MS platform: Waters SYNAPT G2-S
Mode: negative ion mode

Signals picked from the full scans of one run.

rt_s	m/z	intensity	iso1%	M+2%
337	362.087	8.1e2	-	-
337	403.196	7.1e2	-	-
337	306.994	5.8e2	-	-
337	335.022	5.2e2	-	-
337	240.125	4.9e2	-	-
337	189.113	4.6e2	-	-
337	347.206	4.4e2	-	-
338	269.045	7.4e3	17	3
338	358.131	4.9e3	-	-
338	447.127	3.0e3	20	-
338	397.146	2.3e3	-	-
338	453.171	1.5e3	-	-
338	345.153	1.2e3	-	-
338	495.111	1.1e3	-	-
338	505.131	8.2e2	-	-
338	223.039	5.3e2	-	-
338	365.031	4.7e2	-	-
338	469.113	4.4e2	-	-
338	364.178	4.3e2	-	-
338	371.205	4.2e2	-	-
339	407.006	4.1e3	-	-
339	267.066	3.9e3	-	-
339	196.098	3.3e3	-	-
339	413.180	2.5e3	-	-
339	175.025	2.5e3	-	-
339	445.075	1.8e3	-	-
339	252.042	1.6e3	-	-
339	511.081	1.2e3	-	-
339	563.044	9.7e2	-	-
339	399.163	5.5e2	-	-
340	1036.469	5.8e3	85	-
340	254.139	1.8e3	-	-
340	637.136	5.2e2	-	-
340	543.043	4.3e2	-	-
341	245.139	4.6e3	16	-
341	471.087	3.4e3	19	-
341	547.071	3.2e3	-	-
341	343.116	2.9e3	-	-
341	273.076	2.7e3	22	-
341	415.186	2.2e3	31	-
341	166.087	2.0e3	-	-
341	373.185	1.8e3	25	-
341	299.185	1.5e3	-	-
341	569.052	8.2e2	-	-
341	558.134	5.9e2	-	-
341	229.144	4.9e2	-	-
342	427.158	4.2e3	-	-
342	507.147	3.9e3	-	-
342	285.039	3.4e3	-	-
342	445.242	2.6e3	-	-
342	280.118	1.6e3	-	-
342	318.062	1.2e3	-	-
342	401.142	1.1e3	-	-
342	349.164	8.6e2	-	-
342	137.024	6.0e2	-	-
342	456.985	5.7e2	-	-
342	414.120	4.9e2	-	-
342	432.224	4.9e2	-	-
342	223.095	4.4e2	-	-
343	463.121	7.5e3	31	-
343	221.079	6.9e3	-	-
343	373.127	6.3e3	-	-
343	343.210	1.3e3	-	-
343	371.079	1.0e3	-	-
343	330.137	5.9e2	-	-
344	285.133	7.1e3	-	-
344	241.144	2.8e3	-	-
344	486.177	1.9e3	43	-
344	284.149	1.8e3	-	-
344	385.147	1.8e3	-	-
344	288.126	1.2e3	-	-
344	251.128	1.1e3	-	-
344	308.149	1.0e3	-	-
344	297.170	1.0e3	-	-
344	495.220	9.8e2	38	-
344	116.928	8.4e2	-	-
344	230.139	6.1e2	-	-
344	185.118	6.0e2	-	-
344	389.211	5.4e2	-	-
345	371.132	5.4e3	17	-
345	473.106	2.0e3	-	-
345	349.199	1.9e3	-	-
345	197.118	1.4e3	-	-
345	455.151	1.4e3	-	-
345	269.138	1.2e3	-	-
345	266.100	1.1e3	-	-
345	315.180	6.3e2	-	-
345	393.210	5.9e2	-	-
347	421.204	7.7e3	-	-
347	443.189	4.5e3	19	-
347	409.175	2.2e3	-	-
347	339.043	1.3e3	-	-
347	361.200	8.7e2	-	-
347	371.168	8.3e2	-	-
347	357.099	8.2e2	-	-
348	363.164	7.6e3	-	-
348	429.210	5.9e3	25	-
348	525.150	4.0e3	-	-
348	359.169	3.1e3	-	-
348	439.161	2.4e3	-	-
